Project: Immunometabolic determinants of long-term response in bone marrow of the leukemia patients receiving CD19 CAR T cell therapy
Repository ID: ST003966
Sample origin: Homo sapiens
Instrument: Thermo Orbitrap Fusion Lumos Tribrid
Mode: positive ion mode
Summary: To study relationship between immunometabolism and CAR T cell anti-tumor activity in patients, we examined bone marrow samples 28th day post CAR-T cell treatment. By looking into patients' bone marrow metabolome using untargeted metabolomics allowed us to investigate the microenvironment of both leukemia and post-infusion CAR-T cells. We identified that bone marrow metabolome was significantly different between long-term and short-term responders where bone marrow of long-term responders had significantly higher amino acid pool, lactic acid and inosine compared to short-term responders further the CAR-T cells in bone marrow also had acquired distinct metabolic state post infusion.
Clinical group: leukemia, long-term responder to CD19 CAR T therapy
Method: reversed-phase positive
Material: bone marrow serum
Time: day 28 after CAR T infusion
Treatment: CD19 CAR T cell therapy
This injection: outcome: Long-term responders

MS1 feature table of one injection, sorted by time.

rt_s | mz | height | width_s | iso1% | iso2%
663 | 423.2356 | 9.4e5 | 6 | - | -
663 | 123.1168 | 8.5e5 | 50 | - | -
663 | 414.2490 | 7.6e5 | 10 | - | -
663 | 745.5172 | 7.2e5 | 4 | - | -
663 | 334.2225 | 8.7e5 | 26 | - | -
663 | 467.2619 | 8.3e5 | 6 | - | -
663 | 575.4665 | 6.9e5 | 4 | - | -
664 | 628.4997 | 1.5e6 | 5 | - | -
664 | 574.3905 | 9.5e5 | 5 | - | -
664 | 536.1323 | 8.5e5 | 5 | - | -
664 | 456.7883 | 8.1e5 | 3 | - | -
664 | 469.2409 | 7.2e5 | 6 | - | -
665 | 762.5262 | 2.5e6 | 5 | 85 | -
665 | 584.4735 | 2.3e6 | 5 | 38 | -
665 | 514.2408 | 1.7e6 | 3 | - | -
665 | 453.3339 | 8.5e5 | 3 | - | -
665 | 365.1935 | 7.1e5 | 11 | - | -
665 | 858.5983 | 6.8e5 | 8 | - | -
665 | 380.2569 | 2.5e6 | 3 | 55 | -
665 | 255.6454 | 2.4e6 | 4 | - | -
665 | 597.3866 | 1.8e6 | 6 | 86 | -
665 | 537.8901 | 1.8e6 | 3 | - | -
665 | 372.2518 | 1.4e6 | 7 | - | -
665 | 545.8881 | 1.1e6 | 4 | - | -
665 | 598.8940 | 1.1e6 | 3 | - | -
665 | 572.8837 | 8.4e5 | 6 | - | -
665 | 397.2205 | 8.4e5 | 16 | - | -
665 | 158.9724 | 8.3e5 | 3 | - | -
665 | 467.3732 | 8.2e5 | 7 | - | -
665 | 493.3886 | 8.0e5 | 21 | - | -
665 | 597.3518 | 7.6e5 | 2 | - | -
665 | 237.1287 | 7.3e5 | 3 | - | -
666 | 683.5432 | 4.2e6 | 2 | 31 | -
666 | 718.4792 | 4.0e6 | 3 | 55 | -
666 | 480.2496 | 4.0e6 | 3 | 32 | -
666 | 585.3863 | 3.7e6 | 5 | 87 | -
666 | 190.0009 | 3.6e6 | 5 | - | -
666 | 750.5252 | 3.6e6 | 4 | 58 | -
666 | 429.2287 | 3.2e6 | 3 | 18 | -
666 | 175.9547 | 3.2e6 | 3 | - | -
666 | 689.5215 | 3.0e6 | 2 | - | -
666 | 573.3856 | 2.5e6 | 6 | 63 | -
666 | 174.9568 | 1.6e6 | 4 | - | -
666 | 191.9963 | 1.4e6 | 5 | - | -
666 | 456.2873 | 1.3e6 | 3 | - | -
666 | 762.0241 | 1.2e6 | 3 | - | -
666 | 738.0225 | 1.2e6 | 4 | 128 | -
666 | 239.2371 | 3.6e6 | 5 | 21 | -
666 | 479.2511 | 2.4e6 | 3 | - | -
666 | 478.3291 | 2.1e6 | 4 | - | -
666 | 750.0241 | 2.1e6 | 3 | - | -
666 | 358.2444 | 2.0e6 | 3 | 56 | -
666 | 361.2421 | 1.5e6 | 4 | - | -
666 | 717.4815 | 1.4e6 | 3 | - | -
666 | 523.3829 | 1.3e6 | 2 | - | -
666 | 379.7574 | 1.2e6 | 3 | - | -
666 | 442.2719 | 1.1e6 | 3 | - | -
666 | 257.2476 | 1.1e6 | 4 | - | -
666 | 177.9517 | 1.0e6 | 4 | - | -
666 | 428.2305 | 8.7e5 | 3 | - | -
667 | 282.2791 | 4.1e6 | 3 | - | -
667 | 140.9911 | 1.3e6 | 52 | - | -
667 | 537.4142 | 1.2e6 | 12 | - | -
667 | 214.6188 | 1.1e6 | 4 | - | -
667 | 457.3502 | 9.0e5 | 6 | - | -
667 | 480.4258 | 8.6e5 | 5 | - | -
667 | 793.5555 | 8.4e5 | 11 | - | -
667 | 570.3334 | 7.9e5 | 3 | - | -
667 | 572.3781 | 7.9e5 | 5 | - | -
667 | 413.3242 | 6.8e5 | 5 | - | -
667 | 112.5194 | 1.3e6 | 3 | - | -
667 | 461.3607 | 1.1e6 | 10 | - | -
668 | 535.3972 | 3.4e6 | 3 | - | -
668 | 540.4470 | 2.3e6 | 6 | 37 | -
668 | 799.5392 | 1.1e6 | 5 | - | -
668 | 436.3998 | 9.8e5 | 10 | - | -
668 | 439.3787 | 8.7e5 | 9 | - | -
668 | 501.3945 | 8.4e5 | 22 | - | -
669 | 496.4210 | 2.5e6 | 5 | 34 | -
669 | 504.2650 | 2.4e6 | 5 | 52 | -
669 | 452.3947 | 2.2e6 | 6 | 32 | -
669 | 408.3686 | 1.6e6 | 7 | - | -
669 | 503.2669 | 1.6e6 | 6 | - | -
669 | 209.0129 | 9.1e5 | 41 | - | -
669 | 545.2914 | 9.0e5 | 3 | - | -
669 | 484.4363 | 9.5e5 | 6 | - | -
670 | 112.5195 | 1.4e6 | 5 | - | -
670 | 355.0700 | 5.4e6 | 3 | 29 | 20
670 | 372.7513 | 2.1e6 | 5 | - | -
670 | 598.3942 | 1.8e6 | 3 | 57 | -
670 | 248.0590 | 1.7e6 | 2 | - | -
670 | 143.9809 | 1.7e6 | 91 | - | -
670 | 775.5323 | 1.1e6 | 6 | - | -
670 | 537.1495 | 1.1e6 | 3 | - | -
670 | 765.5335 | 1.1e6 | 3 | - | -
670 | 116.9719 | 9.5e5 | 44 | - | -
670 | 481.2408 | 8.4e5 | 6 | - | -
671 | 563.9061 | 4.9e6 | 2 | 74 | -
671 | 227.6270 | 4.8e6 | 3 | - | -
671 | 265.2526 | 3.8e6 | 4 | - | -
